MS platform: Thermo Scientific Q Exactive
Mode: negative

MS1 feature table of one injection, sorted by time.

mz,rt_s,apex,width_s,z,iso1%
624.801,838,1.8e5,7,-,-
189.051,838,1.7e5,11,-,-
590.811,838,1.6e5,7,-,-
542.009,838,1.6e5,8,-,-
160.949,838,1.5e5,8,-,-
192.957,838,1.3e5,14,-,-
296.882,838,1.2e5,7,-,-
221.030,840,9.5e5,20,-,-
332.867,840,9.1e5,6,-,-
292.914,840,6.8e5,6,-,-
430.844,840,4.4e5,7,-,-
613.139,840,3.0e5,9,-,-
274.177,840,3.0e5,9,-,-
234.891,840,2.7e5,5,-,-
134.916,840,2.0e5,6,-,-
651.095,840,1.6e5,7,-,-
215.014,840,1.4e5,21,-,-
171.006,841,6.7e5,10,-,-
376.906,841,6.5e5,6,-,-
412.873,841,6.0e5,6,-,-
532.924,841,4.0e5,7,-,-
490.914,841,3.8e5,6,-,-
97.959,841,3.5e5,7,-,-
98.964,841,3.3e5,9,-,-
436.946,841,3.2e5,7,-,-
79.957,841,2.3e5,9,-,-
341.109,841,2.2e5,11,-,-
858.055,841,1.7e5,6,-,-
670.837,841,1.7e5,5,-,-
278.929,842,9.8e5,7,-,-
760.078,842,8.9e5,9,1,30
474.940,842,6.3e5,4,-,-
156.930,842,5.9e5,7,-,-
396.899,842,5.4e5,5,-,-
126.905,842,4.9e5,7,-,-
276.940,842,3.5e5,6,-,-
158.939,842,3.3e5,12,-,-
296.959,842,3.0e5,6,-,-
251.989,842,2.7e5,8,-,-
118.942,842,2.5e5,5,-,-
